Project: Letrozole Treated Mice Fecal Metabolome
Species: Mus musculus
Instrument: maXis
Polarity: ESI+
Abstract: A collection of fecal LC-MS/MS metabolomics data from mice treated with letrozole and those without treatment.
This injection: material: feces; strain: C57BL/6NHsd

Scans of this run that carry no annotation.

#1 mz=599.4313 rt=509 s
m/z	интенсивность
279.230	133
303.208	106
319.193	206
321.226	580
322.232	112
337.201	999
338.204	197
339.236	433
355.212	253
357.247	298

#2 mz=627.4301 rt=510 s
m/z	интенсивность
145.081	104
265.043	142
325.212	999
325.259	93
326.213	356
337.105	96
349.207	88
366.149	89
624.479	111
625.469	102

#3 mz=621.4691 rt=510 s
m/z	интенсивность
307.223	79
308.223	11
337.096	9
337.234	286
338.109	9
338.237	62
339.240	12
621.469	999

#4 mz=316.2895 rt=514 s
m/z	интенсивность
93.068	57
104.961	32
105.029	999
106.029	78
121.099	49
125.091	32
125.134	31
149.056	510
150.061	139
215.028	37

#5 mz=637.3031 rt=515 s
m/z	интенсивность
325.209	288
337.023	322
337.104	420
365.128	179
393.091	480
525.176	473
526.183	339
581.242	999
582.241	314
637.310	379

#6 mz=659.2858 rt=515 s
m/z	интенсивность
129.052	73
184.884	98
252.147	80
337.100	195
337.202	86
355.214	77
365.133	69
639.317	102
657.423	124
659.285	999

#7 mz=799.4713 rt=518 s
m/z	интенсивность
97.058	54
184.068	90
337.102	345
454.267	58
483.292	68
483.366	64
485.360	999
486.363	355
487.367	112
637.329	60

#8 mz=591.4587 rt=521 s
m/z	интенсивность
145.082	82
175.139	59
210.128	53
279.150	53
293.203	194
313.199	65
321.239	64
337.103	99
523.324	79
591.457	999

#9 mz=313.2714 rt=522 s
m/z	интенсивность
79.049	88
93.066	163
95.082	64
105.030	999
107.083	109
130.076	71
135.108	56
149.056	521
172.086	103
230.142	91

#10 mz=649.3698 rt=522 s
m/z	интенсивность
335.254	191
336.257	41
337.102	999
338.106	166
339.107	21

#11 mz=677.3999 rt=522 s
m/z	интенсивность
335.254	218
336.254	40
337.102	657
338.107	136
339.109	25
363.249	83
365.134	999
366.138	193
367.141	26

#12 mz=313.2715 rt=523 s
m/z	интенсивность
79.049	62
105.029	999
106.073	76
109.099	61
126.099	63
149.058	498
150.060	163
151.112	70
151.143	78
230.149	65

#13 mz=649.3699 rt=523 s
m/z	интенсивность
335.255	146
336.257	22
337.102	999
338.105	159
339.107	21

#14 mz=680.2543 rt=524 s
m/z	интенсивность
337.104	540
338.106	149
339.110	28
365.134	999
366.139	282
367.137	37

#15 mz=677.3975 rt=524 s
m/z	интенсивность
335.252	79
337.102	717
338.106	167
363.249	29
365.134	999
366.138	205
367.137	24

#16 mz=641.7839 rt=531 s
m/z	интенсивность
117.087	267
223.164	168
261.217	617
262.219	167
279.228	999
280.231	256
293.243	155
297.242	356
298.242	205
337.102	260

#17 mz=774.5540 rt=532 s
m/z	интенсивность
175.129	999
215.155	151
233.173	201
244.160	133
299.730	182
309.227	135
337.098	221
349.268	164
389.265	129
465.338	244

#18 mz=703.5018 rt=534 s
m/z	интенсивность
115.070	85
117.087	145
163.073	147
184.071	123
233.171	75
337.109	91
363.284	118
365.134	999
366.138	106
699.978	98

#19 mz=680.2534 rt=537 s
m/z	интенсивность
337.102	539
338.106	91
365.134	999
366.137	231
367.140	32

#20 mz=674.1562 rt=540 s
m/z	интенсивность
117.086	244
163.071	999
233.170	162
234.793	107
337.101	462
343.148	118
365.133	315
447.294	136
517.316	109
671.448	113

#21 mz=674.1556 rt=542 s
m/z	интенсивность
117.089	252
149.056	212
163.073	526
175.129	523
233.172	349
261.139	188
337.101	588
365.133	999
459.276	228
671.444	252

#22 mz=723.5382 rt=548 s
m/z	интенсивность
115.072	392
117.086	614
157.119	589
175.131	999
233.175	771
242.188	289
291.216	375
365.141	257
367.266	384
447.296	480

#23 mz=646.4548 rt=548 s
m/z	интенсивность
115.073	63
117.087	146
157.118	90
175.128	121
177.108	62
233.172	142
337.102	999
365.140	70
393.204	88
505.332	56

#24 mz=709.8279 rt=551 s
m/z	интенсивность
115.071	84
117.086	107
157.119	63
175.130	67
233.173	94
337.100	41
365.135	999
366.136	288
367.138	44
447.289	39

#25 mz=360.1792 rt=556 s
m/z	интенсивность
105.029	999
106.024	35
123.037	33
163.071	417
164.078	117
184.886	36

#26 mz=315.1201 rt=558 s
m/z	интенсивность
105.029	839
106.034	139
132.983	65
139.074	52
149.029	54
149.057	999
149.121	62
150.060	161
230.145	64
272.160	55

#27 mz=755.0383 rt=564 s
m/z	интенсивность
117.087	999
157.121	379
175.129	953
186.118	430
215.155	422
233.171	901
291.214	778
389.245	367
447.289	391
505.333	428

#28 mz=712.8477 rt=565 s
m/z	интенсивность
99.075	235
115.072	602
117.088	970
133.082	229
157.116	324
175.129	999
215.160	229
233.171	524
283.168	205
291.215	239

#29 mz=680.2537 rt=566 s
m/z	интенсивность
337.102	450
338.108	98
365.133	999
366.137	203
367.140	38

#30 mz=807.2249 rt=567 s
m/z	интенсивность
117.086	423
157.117	276
159.133	235
175.131	999
233.174	450
291.213	378
337.099	203
349.251	162
365.138	308
433.278	272

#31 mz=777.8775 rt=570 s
m/z	интенсивность
99.075	103
117.084	190
157.120	143
175.130	371
204.148	93
233.174	147
337.104	999
338.103	315
349.260	117
463.324	236

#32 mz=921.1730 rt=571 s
m/z	интенсивность
101.091	391
115.071	569
157.121	367
175.129	999
233.175	463
355.232	285
408.305	287
503.321	316
737.504	274
921.172	769

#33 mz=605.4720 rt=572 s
m/z	интенсивность
115.070	26
125.095	22
175.127	40
233.173	23
307.224	243
308.224	45
321.239	153
365.134	25
603.407	31
605.474	999

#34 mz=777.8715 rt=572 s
m/z	интенсивность
115.072	170
117.087	166
157.118	187
175.129	999
233.171	388
291.215	261
337.103	485
338.104	164
463.317	145
465.348	179

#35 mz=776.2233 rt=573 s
m/z	интенсивность
101.091	208
115.070	254
117.087	999
133.081	198
157.118	330
159.136	214
166.122	274
175.130	490
233.174	497
337.103	647

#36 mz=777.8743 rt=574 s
m/z	интенсивность
99.076	240
117.086	659
175.129	754
233.171	999
234.177	210
291.215	259
337.103	565
349.259	220
425.310	230
558.407	199

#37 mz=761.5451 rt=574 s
m/z	интенсивность
99.075	190
115.070	518
117.087	586
157.118	423
159.135	223
175.129	999
215.162	177
233.174	470
337.103	313
445.228	435

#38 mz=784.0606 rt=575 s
m/z	интенсивность
117.087	435
157.119	493
175.130	999
186.120	545
233.171	888
291.214	515
302.207	368
389.248	376
505.337	610
784.055	470

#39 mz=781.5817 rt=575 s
m/z	интенсивность
117.087	602
157.118	632
175.129	774
186.122	550
215.141	336
233.173	999
291.214	345
337.103	336
389.252	334
505.336	442

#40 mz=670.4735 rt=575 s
m/z	интенсивность
115.073	657
117.088	444
157.122	258
175.131	999
233.175	778
337.105	229
349.178	249
349.255	247
389.239	226
668.436	196

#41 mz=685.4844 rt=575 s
m/z	интенсивность
115.071	440
117.087	999
157.118	385
175.130	717
233.172	539
283.175	259
291.214	417
313.270	429
338.104	264
505.336	304

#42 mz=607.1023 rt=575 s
m/z	интенсивность
99.076	224
117.087	338
157.113	191
175.131	382
177.110	173
233.175	145
338.104	140
365.138	191
447.287	137
605.474	999

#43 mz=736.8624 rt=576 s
m/z	интенсивность
117.087	999
137.103	210
157.118	382
175.130	544
184.071	244
233.172	515
337.099	218
349.264	180
407.300	225
460.817	194

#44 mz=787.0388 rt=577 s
m/z	интенсивность
117.086	712
175.131	632
186.118	364
233.174	679
389.249	321
447.294	502
505.333	480
621.416	385
784.556	367
787.039	999

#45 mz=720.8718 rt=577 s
m/z	интенсивность
99.077	291
115.071	274
117.087	560
157.118	383
175.131	999
186.118	224
233.171	811
291.213	381
425.319	272
505.332	224

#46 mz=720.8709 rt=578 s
m/z	интенсивность
115.072	300
117.087	599
157.119	306
175.130	729
233.170	999
291.217	287
337.103	310
447.290	231
505.329	250
563.377	271

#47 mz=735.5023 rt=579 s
m/z	интенсивность
99.078	350
115.069	199
117.087	999
157.119	248
175.129	957
177.109	270
233.172	754
264.175	215
291.219	201
599.420	295

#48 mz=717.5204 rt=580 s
m/z	интенсивность
115.072	246
117.088	431
157.121	356
175.129	999
215.165	188
233.173	892
291.214	223
349.255	199
389.250	179
599.430	365

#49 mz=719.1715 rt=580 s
m/z	интенсивность
115.072	394
117.087	999
157.120	327
175.130	939
233.171	923
291.214	309
447.290	251
505.336	272
563.388	190
679.459	247

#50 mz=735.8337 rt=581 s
m/z	интенсивность
101.091	164
117.087	694
157.119	440
175.130	999
233.170	559
251.183	199
291.217	286
365.134	368
599.426	227
621.415	164

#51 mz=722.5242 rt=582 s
m/z	интенсивность
115.072	509
117.086	545
157.120	244
175.128	999
233.172	912
291.214	300
337.101	366
389.248	254
447.287	268
505.328	290

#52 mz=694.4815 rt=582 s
m/z	интенсивность
99.074	355
115.071	445
117.084	717
157.120	535
175.129	999
233.176	695
234.182	392
283.172	339
337.102	462
355.268	455

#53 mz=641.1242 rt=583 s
m/z	интенсивность
115.070	298
117.087	999
157.119	250
175.128	975
177.111	366
233.172	636
239.146	294
337.101	411
448.296	257
563.378	264

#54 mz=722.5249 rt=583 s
m/z	интенсивность
117.086	780
157.120	583
175.129	999
215.142	224
233.172	690
291.211	238
389.251	267
447.288	261
679.453	271
680.466	200

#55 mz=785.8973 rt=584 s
m/z	интенсивность
115.072	327
117.086	713
157.118	409
175.131	701
215.157	264
233.174	999
273.187	308
337.100	411
445.235	280
621.415	270

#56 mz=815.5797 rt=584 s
m/z	интенсивность
99.077	223
117.087	510
157.116	319
175.129	999
233.172	585
291.212	272
302.207	220
563.374	222
813.086	225
813.578	231

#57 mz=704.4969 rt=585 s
m/z	интенсивность
99.076	50
115.071	62
117.088	169
133.084	55
157.120	164
175.131	204
233.170	162
337.103	81
365.135	999
366.138	149

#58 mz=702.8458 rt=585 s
m/z	интенсивность
115.071	442
117.085	407
157.121	351
175.128	761
177.109	235
233.172	685
291.219	239
337.103	315
365.135	999
391.223	223

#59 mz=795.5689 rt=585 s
m/z	интенсивность
99.075	175
115.070	294
117.088	642
157.120	581
175.129	999
176.135	175
177.108	184
233.172	541
291.210	157
337.099	148

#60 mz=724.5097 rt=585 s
m/z	интенсивность
117.086	519
175.129	987
233.172	697
291.212	471
337.101	999
409.266	400
447.290	760
505.330	559
679.458	520
722.479	518
